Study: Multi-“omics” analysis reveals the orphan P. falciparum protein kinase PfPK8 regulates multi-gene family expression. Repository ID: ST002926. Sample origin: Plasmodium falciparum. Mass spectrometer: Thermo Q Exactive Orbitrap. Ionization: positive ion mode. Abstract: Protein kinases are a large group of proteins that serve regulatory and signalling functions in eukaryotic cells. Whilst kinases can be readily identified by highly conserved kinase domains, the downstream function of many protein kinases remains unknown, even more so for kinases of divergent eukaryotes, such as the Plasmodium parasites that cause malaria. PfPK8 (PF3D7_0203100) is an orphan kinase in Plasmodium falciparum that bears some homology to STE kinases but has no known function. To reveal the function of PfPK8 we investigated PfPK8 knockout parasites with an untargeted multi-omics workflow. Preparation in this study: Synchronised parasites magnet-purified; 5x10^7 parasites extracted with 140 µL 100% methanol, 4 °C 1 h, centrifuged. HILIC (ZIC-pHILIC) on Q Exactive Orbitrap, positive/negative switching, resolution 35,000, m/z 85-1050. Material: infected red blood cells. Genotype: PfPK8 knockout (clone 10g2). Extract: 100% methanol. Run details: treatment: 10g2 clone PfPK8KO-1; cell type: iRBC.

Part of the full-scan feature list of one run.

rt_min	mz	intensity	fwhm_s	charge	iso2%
4.53	656.191	1.6e6	13	-	-
4.54	684.931	1.6e6	11	-	-
4.56	614.489	1.7e6	7	-	-
4.56	695.661	1.6e6	11	-	-
4.57	662.919	2.3e6	16	-	-
4.57	627.799	2.2e6	7	-	-
4.57	670.867	1.9e6	10	-	-
4.57	641.206	1.6e6	9	-	-
4.57	646.743	1.4e6	6	-	-
4.57	622.061	1.4e6	7	-	-
4.59	654.213	2.1e6	15	-	-
4.59	651.300	1.6e6	14	-	-
4.59	667.420	1.6e6	26	-	-
4.62	640.806	1.6e6	4	-	-
4.63	671.723	1.5e6	26	-	-
4.65	87.624	3.6e6	17	-	-
4.65	661.083	1.4e6	10	-	-
4.65	724.677	1.4e6	8	-	-
4.66	387.248	3.7e6	10	1	-
4.66	524.371	2.9e6	15	1	-
4.66	650.011	1.5e6	6	-	-
4.68	704.577	3.6e6	55	-	-
4.68	522.355	2.7e6	15	-	-
4.68	760.731	2.4e6	4	1	-
4.68	189.112	1.9e6	7	-	-
4.72	480.345	2.8e6	12	-	-
4.72	497.343	1.7e6	9	-	-
4.72	508.376	1.4e6	16	1	-
4.77	496.340	5.0e6	11	-	-
4.77	466.329	3.5e6	9	1	-
4.79	482.360	2.0e6	9	-	-
4.79	526.874	1.5e6	5	-	-
4.80	679.511	3.6e7	7	1	11
4.80	636.336	6.1e6	7	1	12
4.80	599.400	2.5e6	7	-	-
4.80	243.170	2.0e6	8	-	-
4.80	485.333	1.7e6	7	-	-
4.80	456.245	1.6e6	5	-	-
4.82	340.259	8.7e7	7	2	-
4.82	453.343	5.2e7	7	1	3
4.82	373.233	4.6e7	7	1	3
4.82	530.282	1.8e7	7	1	-
4.82	476.250	1.4e7	7	1	-
4.82	470.370	9.2e6	7	1	-
4.82	372.249	8.0e6	6	-	-
4.82	696.538	5.5e6	5	1	-
4.82	453.845	4.6e6	7	-	-
4.82	413.288	3.4e6	6	2	-
4.82	300.203	2.5e6	5	-	-
4.82	393.223	2.3e6	7	-	-
4.82	299.712	2.2e6	5	-	-
4.82	299.220	2.1e6	6	-	-
4.82	358.233	1.9e6	5	-	-
4.82	276.728	1.9e6	6	2	-
4.82	412.796	1.8e6	5	-	-
4.82	500.270	1.6e6	5	-	-
4.82	356.254	1.6e6	5	-	-
4.82	442.266	1.5e6	8	-	-
4.82	520.241	1.4e6	5	-	-
4.83	87.511	1.5e6	8	-	-
4.83	549.748	1.4e6	7	-	-
4.85	87.624	3.9e6	7	-	-
4.86	227.175	6.1e6	20	-	-
4.86	371.265	3.9e6	10	1	-
4.93	348.311	1.7e7	51	1	-
4.93	331.284	1.3e7	51	1	-
4.93	259.165	4.9e6	16	1	-
4.94	376.342	1.7e7	52	1	-
4.94	790.623	1.1e7	149	-	-
4.94	359.315	8.5e6	57	1	-
4.94	212.095	6.0e6	106	-	-
4.94	313.273	3.7e6	56	-	-
4.94	634.540	2.7e6	65	-	-
4.94	341.305	2.6e6	57	1	-
4.94	760.469	1.8e6	11	-	-
4.94	584.525	1.4e6	34	-	-
4.99	338.342	1.2e7	59	1	-
4.99	610.541	3.4e6	64	-	-
4.99	791.628	2.5e6	158	-	-
5.01	282.279	1.3e7	61	-	-
5.01	256.263	4.1e6	65	1	-
5.01	284.295	2.9e6	58	1	-
5.01	414.234	2.5e6	12	-	-
5.04	128.070	1.5e6	59	-	-
5.05	613.559	3.4e6	83	-	-
5.05	145.097	1.8e6	42	-	-
5.05	611.544	1.5e6	41	-	-
5.07	283.283	2.4e6	65	-	-
5.08	760.438	2.7e6	35	-	-
5.13	612.556	8.9e6	83	-	-
5.13	636.556	4.5e6	72	-	-
5.13	87.735	1.9e6	55	-	-
5.13	635.543	1.6e6	31	-	-
5.15	639.575	3.1e6	74	-	-
5.15	660.556	1.5e6	56	-	-
5.19	638.571	7.2e6	83	-	-
5.19	760.469	1.6e6	23	-	-
5.26	640.586	4.3e6	115	-	-
5.27	118.086	1.5e6	64	-	-
5.33	343.197	2.1e6	36	1	-
5.41	641.591	1.9e6	107	-	-
5.41	637.560	1.9e6	72	-	-
6.46	417.198	3.6e6	52	1	-
6.46	87.624	2.1e6	15	-	-
6.58	874.784	1.4e6	85	-	-
6.75	87.624	2.0e6	11	-	-
6.85	87.624	1.7e6	25	-	-
7.23	790.557	1.5e6	74	-	-
7.61	813.684	1.7e7	36	1	-
7.61	815.698	1.3e7	46	1	13
7.61	787.668	5.2e6	29	-	-
7.61	811.669	3.5e6	27	1	-
7.61	785.653	2.4e6	23	-	-
7.66	788.674	1.8e6	28	1	-
7.70	731.606	4.6e6	12	1	20
7.70	122.096	1.7e6	17	1	-
7.70	729.590	1.7e6	10	1	-
7.72	215.175	3.1e6	20	1	-
7.74	703.574	4.2e7	9	1	14
7.74	243.170	5.8e6	8	1	-
7.74	675.543	3.6e6	8	1	13
7.74	689.559	3.3e6	8	1	13
7.74	401.264	3.1e6	69	-	-
7.74	701.559	2.9e6	9	1	-
7.74	717.589	1.5e6	9	1	-
7.75	441.343	4.5e6	6	1	-
7.75	216.159	3.5e6	7	1	-
7.75	230.248	1.5e6	7	-	-
7.77	387.249	6.8e7	7	1	3
7.77	300.290	1.4e6	6	1	-
7.78	470.370	7.4e7	5	1	4
7.78	696.538	3.8e7	5	1	12
7.78	469.339	4.9e6	6	-	-
7.78	524.371	3.2e6	7	1	80
7.78	613.416	2.9e6	6	1	-
7.78	329.243	2.3e6	7	1	-
7.78	480.345	2.3e6	7	1	-
7.78	229.154	2.0e6	7	-	-
7.78	454.294	2.0e6	6	-	-
7.78	522.356	1.6e6	7	1	-
7.78	467.323	1.6e6	5	-	-
7.78	482.360	1.5e6	7	-	-
7.80	453.343	3.6e8	6	1	4
7.80	679.511	2.8e8	5	1	10
7.80	227.175	4.4e7	5	1	-
7.80	453.845	1.5e7	7	1	-
7.80	371.265	7.1e6	6	1	-
7.80	247.166	4.3e6	6	1	-
7.80	298.347	3.9e6	7	1	-
7.80	496.340	3.1e6	7	1	-
7.80	355.063	3.1e6	6	1	-
7.80	372.249	3.1e6	8	1	-
7.80	231.170	3.0e6	5	-	-
7.80	701.492	2.6e6	4	-	-
7.80	598.416	2.6e6	5	1	-
7.80	636.337	2.4e6	6	1	-
7.80	485.333	2.4e6	5	1	-
7.80	442.325	2.4e6	6	1	-
7.80	905.678	2.1e6	4	1	-
7.80	597.434	2.1e6	5	-	-
7.80	412.304	1.9e6	5	-	-
7.80	130.086	1.8e6	5	-	-
7.80	151.096	1.7e6	5	-	-
7.80	711.501	1.7e6	5	-	-
7.80	124.087	1.6e6	12	-	-
7.80	272.197	1.5e6	5	-	-
7.81	530.282	1.9e7	7	1	6
7.81	332.331	1.6e7	6	1	3
7.81	476.250	1.5e7	7	1	4
7.81	242.284	5.4e6	6	-	-
7.81	412.796	2.2e6	8	-	-
7.81	348.257	2.0e6	5	2	-
7.81	466.328	1.8e6	7	-	-
7.81	203.139	1.5e6	5	-	-
7.83	340.259	1.7e8	6	2	-
7.83	123.055	6.2e6	5	1	-
7.83	298.097	5.3e6	6	1	-
7.83	276.728	3.7e6	7	2	-
7.83	302.306	1.8e6	6	-	-
7.83	331.254	1.7e6	6	2	-
7.83	520.240	1.7e6	6	1	-
7.84	304.300	4.9e6	23	1	-
7.84	299.220	2.0e6	6	-	-
7.84	356.254	1.6e6	8	2	-
7.84	124.039	1.5e6	10	-	-
7.86	789.618	2.0e6	29	-	-
7.86	340.215	2.0e6	6	2	-
7.86	762.597	1.6e6	32	-	-
7.92	147.076	1.6e6	9	-	-
8.04	310.140	1.5e6	32	-	-
8.04	219.134	1.5e6	43	-	-
8.23	170.081	6.0e6	12	1	-
8.47	302.150	3.6e6	40	-	-
8.68	145.097	1.4e6	124	1	-
8.70	277.062	2.0e6	40	1	-
8.78	261.088	3.2e6	46	1	-
8.79	215.139	2.4e6	38	-	-
8.79	128.071	1.6e6	88	-	-
8.87	499.187	2.9e6	54	1	9
8.95	343.161	1.7e6	24	1	-
9.09	239.131	5.8e6	4	1	-
9.15	615.404	6.4e6	15	1	12
9.19	222.116	2.2e7	13	1	5
9.20	460.214	1.2e7	14	1	11
9.20	239.138	4.8e6	5	1	-
9.20	698.313	2.3e6	13	1	21
9.23	239.065	1.8e6	10	-	-
9.31	239.152	1.4e6	9	-	-
9.39	239.079	8.0e6	20	1	-
9.53	239.130	8.2e6	8	1	-
9.53	477.276	2.0e6	10	-	-
9.56	239.059	1.4e6	4	-	-
9.63	239.152	1.4e6	10	-	-
9.64	239.126	7.0e6	15	-	-
9.64	477.262	1.9e6	18	-	-
9.67	343.198	2.2e6	25	1	-
9.67	581.297	1.4e6	17	-	-
9.72	239.139	4.7e6	11	-	-
9.77	239.131	1.6e7	4	1	-
9.77	239.085	1.1e7	8	-	-
9.77	239.065	4.4e6	13	-	-
9.77	477.279	4.0e6	5	-	-
9.77	373.233	3.8e6	53	-	-
9.77	477.148	2.9e6	8	-	-
9.83	239.080	1.3e7	5	-	-
9.83	239.138	7.4e6	4	-	-
9.83	477.133	3.4e6	6	1	-
9.89	239.130	1.1e7	9	1	-
9.89	239.126	8.0e6	16	-	-
9.89	239.074	7.2e6	10	-	-
9.89	477.262	1.8e6	18	-	-
9.89	477.116	1.5e6	7	-	-
9.92	239.145	3.5e6	7	-	-
9.92	975.384	2.0e6	90	-	-
9.99	239.153	2.4e6	4	-	-
10.00	239.138	6.0e6	7	-	-
10.00	130.050	2.8e6	24	-	-
10.02	655.296	5.8e6	21	-	-
10.03	418.201	3.2e6	21	-	-
10.05	270.315	1.9e6	51	-	-
10.08	417.198	1.8e7	21	-	-
10.08	239.131	1.4e7	5	-	-
10.08	239.072	8.5e6	6	-	-
10.08	477.277	3.2e6	5	-	-
10.08	656.299	1.9e6	18	1	-
10.08	200.097	1.4e6	15	-	-
10.11	375.144	5.1e6	12	-	-
10.16	137.046	6.0e7	12	1	-
10.20	166.086	1.5e7	17	-	-
10.20	239.138	9.3e6	7	1	-
10.20	477.133	3.4e6	6	-	-
10.20	120.081	2.4e6	17	-	-
10.20	477.295	2.0e6	7	-	-
10.20	302.124	1.7e6	8	-	-
10.22	404.185	1.7e7	16	1	5
10.25	239.072	5.3e6	7	-	-
10.27	477.278	2.5e6	8	1	-
10.27	167.090	1.7e6	16	-	-
10.33	239.080	1.7e7	7	1	-
10.34	118.086	2.2e6	47	-	-
10.37	239.146	4.0e6	21	-	-
10.39	239.085	1.0e7	26	-	-
10.40	239.131	1.1e7	7	-	-
10.40	477.147	2.7e6	9	-	-
10.46	954.903	2.0e6	16	-	-
10.48	1033.437	1.5e6	11	-	-
10.49	479.202	4.7e7	24	-	-
10.49	241.101	4.4e7	72	-	-
10.49	239.125	1.3e7	10	-	-
10.49	477.262	4.6e6	15	-	-
10.49	239.066	3.5e6	9	-	-
10.49	1191.501	2.2e6	15	-	-
10.49	481.203	1.9e6	25	-	-
10.49	1112.800	1.7e6	11	-	-
10.49	119.300	1.4e6	23	-	-
10.51	715.303	5.0e7	25	1	-
10.51	953.402	1.3e7	22	1	29
10.51	239.138	1.1e7	4	-	-
10.51	477.133	6.0e6	5	-	-
10.51	477.297	3.3e6	7	-	-
10.51	835.352	1.9e6	22	1	-
10.54	1072.450	1.9e6	21	2	-
10.56	717.302	9.8e6	25	1	11
10.56	242.105	4.4e6	31	-	-
10.56	99.092	2.1e6	28	-	-
10.56	1193.502	1.5e6	6	-	-
10.56	835.854	1.4e6	14	-	-
10.57	239.105	1.2e9	72	1	1
10.57	477.205	4.8e8	24	1	-
10.57	480.204	1.1e7	21	-	-
10.57	834.352	3.5e6	24	2	-
10.57	450.194	2.3e6	58	-	-
10.57	425.207	2.2e6	24	-	-
10.57	1191.999	1.6e6	5	1	-
10.59	953.904	3.1e6	19	-	-
10.62	239.085	1.1e7	4	-	-
10.62	477.148	3.9e6	5	-	-
10.62	239.058	2.2e6	10	-	-
10.62	1192.502	1.8e6	19	-	-
10.62	239.013	1.5e6	8	-	-
10.63	240.134	1.6e6	6	-	-
10.68	239.079	1.3e7	5	-	-
10.68	239.139	6.5e6	4	-	-
10.68	239.065	3.2e6	5	-	-
10.72	342.169	1.5e6	14	-	-
10.72	128.071	1.4e6	259	-	-
10.75	737.285	3.0e6	11	1	19
10.77	370.200	2.9e7	9	1	4
10.77	499.187	3.1e6	10	1	15
10.79	261.088	3.6e6	12	1	6
10.80	277.062	2.1e6	12	-	-
10.87	132.102	6.5e7	13	1	1
10.87	269.088	3.8e6	12	1	-
10.87	137.046	3.4e6	13	1	-
10.87	86.096	2.6e6	11	1	-
10.92	440.250	1.0e7	19	1	4
10.92	318.166	3.0e6	16	1	-
10.93	384.188	1.2e7	17	1	3
10.97	86.096	1.5e6	7	-	-
11.05	204.123	1.6e6	15	1	-
11.06	162.076	1.9e6	9	-	-
11.20	298.151	1.8e6	16	1	-
11.29	86.096	3.2e6	12	1	-
11.30	132.102	5.7e7	14	1	-
11.39	187.108	6.0e7	16	1	1
11.39	337.679	1.6e6	15	2	-
11.48	217.118	3.2e7	20	1	-
11.57	150.058	2.3e7	12	1	5
11.57	133.032	2.9e6	12	1	6
11.57	227.079	1.5e6	16	1	-
11.60	205.097	1.6e7	15	1	1
11.62	212.095	1.9e7	237	-	-
11.62	188.071	6.1e6	15	1	-
11.62	230.248	3.4e6	52	-	-
11.83	244.093	4.5e6	14	1	2
11.87	227.114	4.1e6	16	-	-
11.97	213.098	9.9e6	19	-	-
11.97	149.023	1.5e6	156	-	-
12.05	253.130	2.4e6	15	1	-
12.24	152.057	1.5e7	13	-	-
12.34	130.086	6.5e7	13	1	-
12.37	247.058	2.4e6	15	1	-
12.43	255.101	3.1e6	14	-	-
12.43	173.092	1.5e6	13	1	-
12.48	118.086	6.6e7	12	1	-
12.53	284.099	2.2e6	12	1	-
12.58	332.075	2.2e6	14	-	-
12.63	713.067	3.0e6	22	-	-
12.63	715.064	2.5e6	22	1	-
12.67	711.070	2.4e6	21	1	-
12.67	717.061	1.4e6	21	-	-
12.71	116.079	2.0e6	10	1	26
12.74	116.071	1.3e8	12	1	-
12.78	116.062	2.2e6	7	-	-
12.78	116.074	1.5e6	11	-	-
12.80	327.130	2.2e7	12	1	2
12.80	348.070	1.6e6	42	1	-
12.85	378.151	2.3e6	11	1	-
12.90	165.055	3.3e6	15	1	-
12.90	136.076	2.1e6	14	1	-
12.91	182.081	3.5e7	14	1	1
12.91	204.063	2.3e6	12	1	-
12.91	363.155	2.1e6	11	1	-
13.14	230.113	2.1e7	15	1	1
13.32	166.054	1.4e6	13	1	6
13.36	330.073	2.3e6	25	-	-
13.36	233.113	2.0e6	15	1	-
13.46	213.098	4.3e6	16	1	-
13.53	247.092	1.8e6	13	1	-
13.54	370.052	1.7e6	17	1	-
13.56	695.133	2.3e6	11	1	6
13.57	348.070	4.7e7	15	1	2
13.57	136.062	1.4e6	14	1	-
13.59	385.129	2.4e7	14	1	5
13.64	489.266	1.6e6	13	1	-
13.69	277.103	4.9e6	12	1	2
13.69	214.091	1.8e6	18	-	-
13.79	246.181	7.0e6	14	1	1
13.85	233.077	1.5e6	12	-	-
13.90	251.070	4.7e6	12	1	5
13.91	170.058	2.9e6	11	1	-
13.93	263.087	8.5e6	11	1	-
14.00	332.562	8.9e7	11	2	-
14.00	664.116	7.1e7	14	1	6
14.00	123.055	3.1e6	13	1	-
14.00	524.057	1.9e6	11	1	-
14.02	308.045	2.3e6	6	-	-
14.02	428.035	1.6e6	12	-	-
14.04	542.068	7.3e6	12	1	5
14.07	971.200	4.8e6	13	1	14
14.07	179.048	1.6e6	14	-	-
14.08	308.091	3.4e8	15	1	4
14.08	490.250	3.0e6	13	-	-
14.12	615.175	1.1e7	13	1	13
14.12	308.077	5.5e6	14	-	-
14.12	308.129	3.7e6	7	-	-
14.13	308.061	3.9e6	6	-	-
14.15	345.079	1.9e6	13	1	3
14.18	461.272	7.2e6	14	1	5
14.18	360.224	4.5e6	14	1	-
